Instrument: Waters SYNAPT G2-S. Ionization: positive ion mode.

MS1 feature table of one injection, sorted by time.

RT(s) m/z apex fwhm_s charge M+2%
70 317.8520 1.8e3 160 - -
70 402.8060 7.7e2 24 - -
70 234.9477 7.3e2 36 - -
70 397.8312 5.5e2 23 - -
70 405.8478 5.2e2 56 - -
70 230.9291 4.1e2 100 - -
70 236.9057 4.0e2 95 - -
70 389.8166 3.6e2 23 - -
70 407.7869 2.8e2 16 - -
70 477.7720 2.5e2 16 - -
70 408.7965 2.3e2 24 - -
70 270.8802 2.0e2 36 - -
74 114.9480 1.8e3 21 - -
74 302.9366 1.3e3 28 - -
74 385.8425 1.1e3 67 - -
74 299.8965 1.0e3 16 - -
74 135.0031 8.4e2 64 - -
74 104.9927 8.3e2 12 - -
74 321.8769 8.0e2 16 - -
74 111.9849 7.4e2 23 - -
74 290.8603 6.5e2 20 - -
74 116.9274 4.7e2 16 - -
74 215.9016 4.5e2 31 - -
74 310.8705 4.5e2 71 - -
74 362.9232 4.3e2 39 - -
74 233.9125 3.1e2 21 - -
74 261.9069 2.7e2 23 - -
78 155.9746 1.9e3 28 1 44
78 257.8861 1.1e3 107 - -
78 172.9766 9.6e2 20 - -
78 247.8961 6.8e2 16 - -
78 289.9041 6.5e2 24 - -
78 283.8890 6.3e2 20 - -
78 293.8785 6.3e2 24 - -
78 392.8190 5.7e2 35 - -
78 231.8747 5.6e2 16 - -
78 145.9661 5.6e2 16 - -
78 254.8994 5.1e2 28 - -
78 474.7734 3.2e2 28 - -
78 425.7970 3.2e2 84 - -
78 311.8611 3.1e2 33 - -
78 259.8805 2.8e2 39 - -
78 159.9705 2.7e2 28 - -
78 325.8431 2.5e2 31 - -
78 453.7959 2.0e2 24 - -
78 276.9318 1.8e2 21 - -
82 226.9513 1.9e3 160 - -
82 582.8938 4.0e2 24 - -
82 484.7608 3.3e2 44 - -
82 387.8382 3.2e2 24 - -
82 408.8268 3.1e2 23 - -
82 379.8286 2.8e2 31 - -
82 348.8332 2.0e2 25 - -
87 240.8830 1.8e3 147 - -
87 262.8654 4.9e2 52 - -
87 290.8557 4.7e2 36 - -
87 424.7949 4.4e2 68 - -
87 317.8191 3.4e2 76 - -
87 399.8136 2.6e2 41 - -
87 309.9373 2.4e2 28 - -
87 364.8167 1.9e2 35 - -
87 294.9397 1.6e2 28 - -
90 308.8738 8.2e2 28 - -
90 401.8014 4.0e2 59 - -
90 447.8078 3.6e2 28 - -
90 363.8216 3.3e2 39 - -
90 277.8728 3.1e2 36 - -
90 198.8985 3.0e2 59 - -
90 322.8344 2.7e2 28 - -
90 399.7918 2.6e2 25 - -
90 442.7920 1.9e2 36 - -
93 226.9491 2.0e3 20 - -
93 181.0265 1.1e3 15 - -
93 292.8977 1.0e3 140 - -
93 407.8177 6.8e2 56 - -
93 375.8508 5.6e2 140 - -
93 320.8633 3.6e2 39 - -
93 232.8891 3.5e2 128 - -
93 296.9034 3.3e2 25 - -
93 429.8046 3.1e2 43 - -
93 381.8192 3.1e2 56 - -
93 553.7486 3.1e2 23 - -
93 116.9751 2.9e2 41 - -
93 371.8224 2.6e2 56 - -
93 330.8532 2.5e2 36 - -
93 302.8180 2.5e2 28 - -
93 319.8595 2.3e2 33 - -
93 340.8091 2.3e2 41 - -
93 319.8432 2.0e2 44 - -
98 407.7858 5.3e2 52 - -
98 297.8358 5.2e2 25 - -
98 340.8406 5.2e2 112 - -
98 206.9005 4.4e2 84 - -
98 302.8870 4.2e2 69 - -
98 370.8387 3.9e2 72 - -
98 389.8115 3.8e2 40 - -
98 467.7971 3.1e2 44 - -
98 354.8710 2.8e2 104 - -
98 252.9081 2.7e2 40 - -
98 486.7589 2.7e2 68 - -
98 170.9271 2.7e2 49 - -
98 209.9412 2.7e2 36 - -
98 251.9056 2.4e2 36 - -
102 158.9638 1.3e3 160 - -
102 236.9375 4.5e2 68 - -
102 305.8656 3.8e2 21 - -
102 295.8324 3.6e2 25 - -
102 377.8573 3.5e2 56 - -
102 424.7884 3.5e2 148 - -
102 200.9253 3.4e2 48 - -
102 502.7663 2.7e2 28 - -
102 415.8047 1.8e2 25 - -
106 335.8631 1.3e3 209 - -
106 275.8895 1.3e3 160 - -
106 330.8451 7.1e2 89 - -
106 318.8571 7.0e2 56 - -
106 367.8380 5.2e2 63 - -
106 325.8333 5.2e2 52 - -
106 199.1798 3.5e2 79 - -
106 387.8050 3.0e2 64 - -
106 477.7764 2.7e2 56 - -
106 213.8913 2.5e2 56 - -
106 524.7466 2.3e2 40 - -
106 391.8077 2.1e2 25 - -
110 407.8238 7.4e2 91 - -
110 246.8616 6.0e2 25 - -
110 245.8865 4.3e2 40 - -
110 162.9368 4.1e2 43 - -
110 246.8933 3.4e2 56 - -
110 424.8953 3.3e2 84 - -
110 397.8264 3.2e2 59 - -
110 412.7644 2.9e2 44 - -
115 313.8813 9.6e2 485 - -
115 239.8759 8.4e2 140 - -
115 289.8579 7.6e2 112 - -
115 552.7468 5.1e2 123 - -
115 217.8931 4.5e2 71 - -
115 116.9316 4.3e2 68 - -
115 469.7933 4.2e2 232 - -
115 331.8454 4.0e2 72 - -
115 304.8921 3.6e2 153 - -
115 296.9077 3.5e2 20 - -
115 152.9220 3.3e2 76 - -
115 263.8732 3.3e2 56 - -
115 168.9227 3.0e2 36 - -
115 323.8309 3.0e2 48 - -
115 398.8341 2.9e2 23 - -
115 179.0639 2.8e2 64 - -
115 395.7945 2.5e2 15 - -
115 447.7696 2.2e2 36 - -
115 224.1286 2.0e2 33 - -
118 309.8639 7.6e2 28 - -
118 275.8849 7.1e2 20 - -
118 362.9266 5.2e2 40 - -
118 164.9301 4.7e2 136 - -
118 286.8832 4.7e2 52 - -
118 225.9164 4.4e2 44 - -
118 308.8596 3.9e2 64 - -
118 169.9074 3.8e2 80 - -
118 474.7784 3.6e2 28 - -
118 368.8351 3.1e2 44 - -
118 409.8240 3.0e2 28 - -
118 352.8296 2.8e2 84 - -
118 179.9095 2.7e2 72 - -
118 351.8293 2.5e2 31 - -
118 276.9189 2.3e2 36 - -
118 283.8631 1.9e2 28 - -
118 506.8100 1.8e2 28 - -
121 295.8367 7.0e2 136 - -
121 247.8932 5.7e2 68 - -
121 191.9328 4.7e2 28 - -
121 341.8329 4.6e2 44 - -
121 262.9218 4.4e2 48 - -
121 348.8871 3.7e2 67 - -
121 218.9348 3.4e2 28 - -
121 338.8609 3.0e2 36 - -
121 401.7723 3.0e2 67 - -
121 411.7603 2.8e2 40 - -
121 235.8736 2.7e2 40 - -
121 467.7882 2.7e2 36 - -
121 238.8863 2.2e2 41 - -
121 336.8687 2.1e2 36 - -
121 345.8212 1.8e2 48 - -
126 217.8592 9.0e2 84 - -
126 134.9422 6.3e2 40 - -
126 363.8627 5.5e2 52 - -
126 414.2695 5.4e2 135 - -
126 311.8358 5.0e2 72 - -
126 419.7765 3.6e2 56 - -
126 453.7884 3.4e2 52 - -
126 314.8828 3.4e2 89 - -
126 291.8567 3.4e2 123 - -
126 273.8887 3.1e2 120 - -
126 259.8835 3.0e2 40 - -
126 400.8027 2.9e2 96 - -
126 367.8000 2.5e2 56 - -
126 165.9221 2.4e2 28 - -
130 194.9362 3.9e2 76 - -
130 386.8445 3.9e2 76 - -
130 281.8631 3.9e2 95 - -
